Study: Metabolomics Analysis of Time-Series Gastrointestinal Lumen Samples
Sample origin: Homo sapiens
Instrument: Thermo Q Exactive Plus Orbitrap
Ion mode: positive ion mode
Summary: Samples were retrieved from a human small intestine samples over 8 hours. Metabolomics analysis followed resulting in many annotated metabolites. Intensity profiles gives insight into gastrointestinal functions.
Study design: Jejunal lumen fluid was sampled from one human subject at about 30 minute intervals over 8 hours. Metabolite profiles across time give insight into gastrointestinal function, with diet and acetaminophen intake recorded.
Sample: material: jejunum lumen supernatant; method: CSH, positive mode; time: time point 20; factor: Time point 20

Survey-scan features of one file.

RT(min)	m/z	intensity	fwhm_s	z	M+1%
5.91	422.8837	1.4e5	23	-	-
5.91	965.7892	1.3e5	2	-	-
5.91	196.1192	1.1e5	7	-	-
5.91	478.8458	9.5e4	11	-	-
5.91	142.1596	9.2e4	5	-	-
5.92	515.4150	2.5e5	4	-	-
5.92	415.2741	2.4e5	24	-	-
5.92	602.5205	2.2e5	4	-	-
5.92	608.8792	2.0e5	26	-	-
5.92	553.3710	1.8e5	5	-	-
5.92	530.8627	1.8e5	11	-	-
5.92	969.7403	1.6e5	4	1	80
5.92	462.8750	1.1e5	2	-	-
5.93	420.8867	3.6e5	24	-	-
5.93	196.1809	1.8e5	11	-	-
5.93	214.9579	1.7e5	5	-	-
5.93	213.2286	1.6e5	4	-	-
5.93	198.1967	1.5e5	6	-	-
5.93	209.2021	9.1e4	8	-	-
5.94	188.0549	3.2e5	150	-	-
5.94	616.5359	1.6e5	4	1	49
5.94	927.6760	1.0e5	5	-	-
5.95	214.1506	5.2e5	2	-	-
5.95	561.4764	2.8e5	4	-	-
5.95	144.1752	1.4e5	5	-	-
5.95	638.6585	1.4e5	5	-	-
5.95	354.8960	1.2e5	4	-	-
5.95	302.1415	1.1e5	3	-	-
5.95	699.5810	8.9e4	4	-	-
5.95	546.8333	8.8e4	12	-	-
5.95	537.5377	4.4e5	5	1	40
5.95	559.5196	2.0e5	5	1	49
5.95	562.5194	1.9e5	5	1	24
5.95	582.5957	1.6e5	5	1	29
5.95	239.2257	1.5e5	24	-	-
5.95	624.6425	1.4e5	4	-	-
5.96	540.5375	2.1e5	6	1	54
5.96	301.1957	1.9e5	52	-	-
5.96	227.9563	9.8e4	4	-	-
5.96	626.3514	9.6e4	4	-	-
5.97	225.2101	2.8e5	25	-	-
5.97	598.8506	1.8e5	17	-	-
5.97	342.8701	1.1e5	8	-	-
5.97	198.9576	9.1e4	14	-	-
5.98	220.9351	2.7e5	26	-	-
5.98	490.8718	9.0e4	4	-	-
5.98	398.8991	1.5e5	20	-	-
5.98	218.0853	1.2e5	15	-	-
5.98	196.2203	1.0e5	19	-	-
5.99	803.5471	3.9e5	22	1	70
5.99	318.2418	2.4e5	23	-	-
5.99	278.8945	1.8e5	24	-	-
5.99	602.8621	1.5e5	5	-	-
5.99	746.6083	1.0e5	2	-	-
5.99	378.2995	9.0e4	7	-	-
6.01	142.0043	3.7e5	16	-	-
6.02	702.4167	5.2e5	4	1	29
6.02	1075.7172	5.2e5	3	1	70
6.02	180.1027	1.6e5	1	-	-
6.02	232.1150	9.4e4	13	-	-
6.03	1363.8600	3.4e5	6	-	-
6.03	177.3808	1.7e5	6	-	-
6.04	821.4139	4.2e5	5	-	-
6.04	688.4481	3.3e5	6	-	-
6.04	214.0711	3.3e5	8	-	-
6.04	750.1883	1.3e5	2	-	-
6.05	191.1461	5.6e5	5	-	-
6.05	663.1385	3.6e5	4	-	-
6.05	177.3762	3.3e5	5	-	-
6.05	639.6422	3.0e5	4	-	-
6.05	328.0827	2.9e5	2	-	-
6.05	168.0575	2.6e5	2	-	-
6.05	166.3629	1.7e5	4	-	-
6.05	187.6422	5.7e5	5	-	-
6.05	191.3915	5.2e5	5	-	-
6.05	304.1764	4.8e5	6	-	-
6.05	792.6097	4.4e5	3	1	49
6.05	723.5129	4.0e5	3	-	-
6.05	177.1301	3.8e5	6	-	-
6.05	1398.9921	3.7e5	3	1	48
6.05	191.3968	3.0e5	6	-	-
6.05	149.3234	3.0e5	2	-	-
6.05	648.4324	1.3e5	2	-	-
6.05	149.8741	1.2e5	5	-	-
6.05	149.7627	1.2e5	4	-	-
6.05	152.4380	1.2e5	4	-	-
6.06	170.1221	5.7e5	4	-	-
6.06	166.1162	5.3e5	4	-	-
6.06	187.8877	4.5e5	5	-	-
6.06	170.3683	4.4e5	4	-	-
6.06	233.0372	4.1e5	4	-	-
6.06	149.2119	3.2e5	3	-	-
6.06	187.8929	2.7e5	5	-	-
6.06	152.3266	1.4e5	4	-	-
6.06	750.9316	1.0e5	4	-	-
6.07	723.5340	3.7e5	5	-	-
6.07	170.3728	3.1e5	4	-	-
6.07	1364.8645	3.0e5	6	-	-
6.07	153.0703	2.7e5	4	-	-
6.07	858.6199	1.5e5	4	-	-
6.07	743.3962	1.4e5	6	-	-
6.07	664.7790	1.3e5	3	-	-
6.07	860.6343	1.2e5	5	-	-
6.08	663.7655	3.6e5	4	-	-
6.08	768.5895	3.3e5	6	-	-
6.08	231.1238	1.6e5	3	-	-
6.09	754.4291	3.6e5	5	-	-
6.09	214.0293	3.3e5	4	-	-
6.09	653.6578	2.5e5	5	-	-
6.10	1075.7178	5.6e5	3	1	78
6.10	142.0043	3.7e5	2	-	-
6.10	726.4651	1.3e5	1	-	-
6.10	171.3569	1.1e5	4	-	-
6.10	159.0272	1.6e5	7	-	-
6.11	196.1806	1.7e5	3	-	-
6.12	210.0592	1.8e5	11	-	-
6.12	160.0150	1.2e5	2	-	-
6.13	346.8822	1.5e5	14	-	-
6.13	546.8329	9.0e4	4	-	-
6.14	556.8627	9.6e4	3	-	-
6.15	196.1200	9.4e4	10	-	-
6.15	157.9915	9.4e4	5	-	-
6.16	520.4744	1.8e5	4	-	-
6.16	157.0841	9.3e4	6	-	-
6.16	196.2192	1.1e5	2	-	-
6.16	304.1777	9.8e4	5	-	-
6.16	198.2360	9.2e4	5	-	-
6.16	397.3803	9.1e4	3	-	-
6.17	449.1556	1.1e5	4	-	-
6.18	214.1130	2.0e5	9	-	-
6.19	196.1802	1.6e5	7	-	-
6.19	626.3509	9.9e4	6	-	-
6.19	214.0714	2.8e5	8	-	-
6.19	252.0468	2.0e5	12	-	-
6.19	304.2621	1.2e5	6	-	-
6.20	762.6038	1.4e5	3	-	-
6.21	414.8701	1.2e5	10	-	-
6.22	278.8944	1.7e5	15	-	-
6.22	173.0792	1.5e5	12	-	-
6.22	462.8750	9.8e4	6	-	-
6.22	342.8700	9.4e4	8	-	-
6.23	530.8626	1.3e5	14	-	-
6.23	478.8457	1.3e5	11	-	-
6.23	128.9540	9.9e4	7	-	-
6.24	488.8745	2.3e5	14	-	-
6.24	598.8502	1.9e5	13	-	-
6.24	456.8579	1.3e5	9	-	-
6.24	158.0199	1.1e5	7	-	-
6.24	140.9977	1.0e5	3	-	-
6.24	432.2403	9.2e4	3	-	-
6.24	227.2074	8.9e4	2	-	-
6.25	214.9574	1.7e5	4	-	-
6.25	422.8836	1.4e5	10	-	-
6.25	196.1216	9.3e4	7	-	-
6.25	218.9207	2.0e5	13	-	-
6.25	217.0987	9.7e4	3	-	-
6.26	239.2255	1.8e5	14	-	-
6.26	243.9426	9.4e4	9	-	-
6.27	568.5687	4.1e5	7	1	44
6.27	196.1808	1.7e5	12	-	-
6.27	258.1508	1.5e5	8	-	-
6.27	156.1391	1.0e5	3	-	-
6.27	232.1151	9.0e4	11	-	-
6.28	803.5471	4.2e5	13	-	-
6.28	466.8869	1.8e5	15	-	-
6.28	142.0044	3.8e5	10	-	-
6.28	472.9039	3.5e5	15	-	-
6.28	579.4415	1.9e5	3	-	-
6.28	398.8991	1.5e5	10	-	-
6.28	676.8670	1.3e5	6	-	-
6.28	558.5110	1.1e5	3	-	-
6.29	354.8958	1.1e5	6	-	-
6.29	524.8455	1.0e5	7	-	-
6.29	692.8371	9.2e4	3	-	-
6.30	608.8792	2.4e5	15	-	-
6.30	424.8983	1.9e5	12	-	-
6.30	213.2288	1.7e5	5	-	-
6.30	953.7448	1.1e5	4	-	-
6.30	198.2371	8.8e4	8	-	-
6.31	804.5498	2.2e5	12	-	-
6.31	298.2753	1.7e5	5	-	-
6.31	534.8745	2.0e5	14	-	-
6.31	410.8578	1.2e5	3	-	-
6.31	469.3305	1.2e5	6	-	-
6.32	214.0680	1.7e5	8	-	-
6.32	498.9028	1.2e5	6	-	-
6.32	399.3959	9.1e4	4	-	-
6.34	210.0592	1.3e5	3	-	-
6.34	170.0277	9.1e4	6	-	-
6.35	589.4828	5.3e5	5	1	39
6.35	584.5271	1.3e5	4	-	-
6.35	383.3648	1.5e5	6	-	-
6.35	141.1392	1.1e5	4	-	-
6.35	605.4565	1.0e5	4	-	-
6.35	217.0987	9.3e4	16	-	-
6.36	416.3751	1.1e5	5	-	-
6.36	243.2442	9.2e4	6	-	-
6.36	222.1135	9.0e4	3	-	-
6.36	198.1358	8.9e4	21	-	-
6.37	350.2555	1.7e5	13	-	-
6.38	260.1523	8.8e4	6	-	-
6.38	230.1414	8.9e4	9	-	-
6.39	832.5090	4.1e5	5	1	49
6.39	579.5375	1.2e5	4	-	-
6.40	449.3394	3.7e5	8	1	46
6.40	900.4969	2.2e5	6	1	59
6.40	236.1685	2.1e5	6	-	-
6.40	450.3597	1.8e5	7	-	-
6.40	968.4839	1.5e5	2	1	28
6.40	822.4796	1.4e5	5	-	-
6.40	1036.4719	1.2e5	4	-	-
6.41	588.5353	1.7e5	3	1	30
6.41	422.3282	1.6e5	8	-	-
6.41	359.3285	1.1e5	6	-	-
6.41	566.5533	1.1e5	4	-	-
6.41	958.4552	9.0e4	3	-	-
6.42	214.1165	1.3e5	5	-	-
6.44	214.0595	9.4e4	5	-	-
6.45	128.9540	1.1e5	4	-	-
6.45	196.2198	1.1e5	4	-	-
6.45	183.1946	1.0e5	5	-	-
6.45	124.0875	9.8e4	3	-	-
6.46	164.1370	9.4e4	4	-	-
6.47	198.1802	3.0e5	3	-	-
6.47	352.2476	1.1e5	5	-	-
6.47	264.9298	1.0e5	2	-	-
6.48	214.1514	3.8e5	3	-	-
6.48	341.3178	1.8e5	45	-	-
6.48	196.1599	1.7e5	20	-	-
6.48	615.4984	3.0e5	5	1	46
6.48	140.9977	9.0e4	8	-	-
6.49	430.2452	2.6e5	29	-	-
6.49	366.3747	1.2e5	2	-	-
6.49	708.5145	1.2e5	4	-	-
6.49	610.5432	1.1e5	4	-	-
6.49	140.0688	1.0e5	5	-	-
6.49	152.9477	8.8e4	17	-	-
6.50	220.0520	1.8e5	4	-	-
6.50	215.1058	1.1e5	3	-	-
6.50	577.4828	9.0e4	3	-	-
6.50	228.2337	8.7e4	12	-	-
6.51	969.7396	1.2e5	3	-	-
6.51	218.1524	1.1e5	3	-	-
6.51	159.0273	1.1e5	6	-	-
6.51	141.1392	1.2e5	2	-	-
6.52	805.5532	9.1e4	10	-	-
6.52	268.2280	8.8e4	13	-	-
6.53	196.1205	1.1e5	15	-	-
6.53	198.1352	9.1e4	4	-	-
6.54	600.5221	1.1e5	4	-	-
6.54	605.4778	1.5e5	3	-	-
6.54	642.5166	1.2e5	2	-	-
6.55	636.5591	1.3e5	3	-	-
6.55	462.8753	1.3e5	4	-	-
6.56	142.1596	1.1e5	6	-	-
6.56	140.9978	9.3e4	7	-	-
6.56	200.9529	9.0e4	3	-	-
6.57	142.0044	3.7e5	5	-	-
6.57	641.5143	2.5e5	4	-	-
6.57	214.0604	1.3e5	8	-	-
6.57	214.1238	1.1e5	2	-	-
6.57	696.6528	1.0e5	4	-	-
6.57	356.9108	3.1e5	182	-	-
6.57	292.2267	8.8e4	2	-	-
6.58	750.5610	1.4e5	6	-	-
6.60	138.1283	1.6e5	4	-	-
6.60	436.3292	1.4e5	4	-	-
6.60	243.9427	1.3e5	6	-	-
6.60	178.1234	1.2e5	11	-	-
6.62	577.4828	1.7e5	3	-	-
6.62	140.0688	1.3e5	6	-	-
6.62	624.2396	9.8e4	3	-	-
6.62	140.1270	9.7e4	3	-	-
6.63	214.1454	5.4e5	2	-	-
6.63	192.1392	2.0e5	53	-	-
6.63	213.2290	1.5e5	5	-	-
6.63	346.8822	1.4e5	28	-	-
6.63	197.1682	1.1e5	31	-	-
6.63	449.1557	1.0e5	4	-	-
6.64	587.5510	2.9e5	5	1	50
6.64	610.6274	2.8e5	5	1	45
6.64	667.6935	1.2e5	2	-	-
6.66	652.6743	2.4e5	5	1	38
6.66	196.2195	1.1e5	7	-	-
6.66	576.5373	9.4e4	4	-	-
6.66	666.6898	2.0e5	5	-	-
6.67	196.1805	1.8e5	5	-	-
6.68	142.0044	3.5e5	8	-	-
6.68	569.4353	1.4e5	3	-	-
6.68	553.4614	1.3e5	3	1	35
6.69	410.8578	1.4e5	8	-	-
6.69	548.5062	1.4e5	3	-	-
6.69	140.9978	9.3e4	6	-	-
6.70	227.9562	8.7e4	22	-	-
6.70	217.0989	8.7e4	9	-	-
6.71	315.2114	1.6e5	11	-	-
6.71	198.1974	1.6e5	2	-	-
6.71	297.2631	1.1e5	9	-	-
6.71	469.3303	1.1e5	4	-	-
6.71	199.1814	9.2e4	17	-	-
6.71	644.8500	8.9e4	6	-	-
6.72	602.8618	1.2e5	4	-	-
6.72	344.8673	8.8e4	6	-	-
6.73	214.0713	3.2e5	18	-	-
6.73	237.0770	1.4e5	13	-	-
6.73	196.1192	1.0e5	5	-	-
6.73	198.1342	9.2e4	6	-	-
6.73	239.2257	1.9e5	29	-	-
6.73	258.1508	1.9e5	28	-	-
6.73	140.9977	1.0e5	2	-	-
6.73	157.9908	9.9e4	4	-	-
6.74	214.0679	1.4e5	3	-	-
6.74	321.2610	1.0e5	2	-	-
6.75	717.3890	1.3e5	4	1	64
6.75	524.8455	1.3e5	4	-	-
6.75	385.3805	9.9e4	16	-	-
6.76	214.9577	1.8e5	14	-	-
6.76	200.1928	1.7e5	41	-	-
6.76	213.2285	1.7e5	11	-	-
6.76	724.4913	1.6e5	5	1	67
6.76	230.1414	9.1e4	11	-	-
6.76	252.0467	2.0e5	9	-	-
6.76	679.4332	1.5e5	5	1	56
6.77	159.0272	1.3e5	13	-	-
6.78	217.1056	2.3e5	27	-	-
6.78	243.9426	1.2e5	5	-	-
6.78	432.2404	1.0e5	12	-	-
6.79	334.2366	1.5e5	5	-	-
6.79	401.3752	9.9e4	6	-	-
6.79	378.2994	9.5e4	4	-	-
6.79	381.3000	9.5e4	3	-	-
6.79	157.0841	9.3e4	6	-	-
6.79	360.3252	8.9e4	7	-	-
6.79	181.1705	8.8e4	14	-	-
6.79	140.0688	9.5e4	6	-	-
6.79	223.2175	8.8e4	5	-	-
6.80	196.1806	1.6e5	8	-	-
6.80	214.0646	1.3e5	2	-	-
6.80	626.3509	1.2e5	6	-	-
6.81	196.2210	1.2e5	16	-	-
6.81	304.2623	1.0e5	4	-	-
6.81	196.1216	9.8e4	11	-	-
6.82	803.5468	5.3e5	12	1	51
6.82	336.2521	2.8e5	8	-	-
6.82	173.0792	1.9e5	25	-	-
6.82	352.2473	1.1e5	2	-	-
6.82	537.3968	1.1e5	6	-	-
6.82	666.8385	9.0e4	10	-	-
6.82	744.8539	8.7e4	11	-	-
6.83	214.1451	5.4e5	5	-	-
6.84	214.1165	1.6e5	3	-	-
6.84	490.8715	1.0e5	9	-	-
6.85	198.1776	3.3e5	22	-	-
6.86	186.2225	1.6e5	13	-	-
6.86	944.7434	2.4e5	9	-	-
6.87	180.1602	1.3e5	2	-	-
6.87	766.5445	1.3e5	2	-	-
6.87	122.0969	1.1e5	6	-	-
6.88	492.4409	1.3e5	5	-	-
6.88	566.8906	1.0e5	20	-	-
6.89	149.0604	2.8e5	4	-	-
6.89	219.1761	1.2e5	3	-	-
6.89	548.7421	1.2e5	4	-	-
6.89	492.8860	1.1e5	5	-	-
6.89	137.1238	5.3e5	4	-	-
6.89	562.5219	4.4e5	5	-	-
6.89	142.0044	3.8e5	21	-	-
6.89	137.1272	3.2e5	4	-	-
6.89	220.9352	2.9e5	133	-	-
6.89	1083.9336	2.8e5	5	1	104
6.89	590.5536	2.8e5	4	1	18
6.89	137.3747	2.1e5	4	-	-
6.89	589.5329	1.8e5	6	-	-
6.89	144.1317	1.7e5	4	-	-
6.89	163.1127	1.6e5	4	-	-
6.89	414.8699	1.4e5	4	-	-
6.89	137.3779	1.2e5	5	-	-
6.89	534.4538	1.2e5	1	-	-
6.89	548.2619	1.1e5	2	-	-
6.89	144.1350	9.8e4	4	-	-
6.89	196.1180	9.2e4	5	-	-
6.90	304.1795	1.6e5	4	-	-
6.90	125.9867	1.3e5	2	-	-
6.91	196.1809	1.9e5	6	-	-
6.91	197.1681	1.2e5	9	-	-
6.92	422.8836	2.0e5	3	-	-
6.92	563.5253	1.5e5	5	-	-
6.92	167.1549	1.5e5	5	-	-
6.92	456.8581	1.1e5	5	-	-
6.92	718.8549	1.1e5	5	-	-
6.92	200.9529	1.1e5	9	-	-
6.92	140.9979	1.1e5	11	-	-
6.92	822.6469	1.0e5	3	-	-
6.94	943.7408	3.6e5	7	-	-
6.94	945.7463	1.1e5	3	-	-
6.95	366.3745	1.4e5	8	-	-
6.95	159.0272	1.1e5	6	-	-
6.96	239.1496	9.2e4	25	-	-
6.96	214.1096	3.3e5	32	-	-
6.96	297.2632	1.3e5	6	-	-
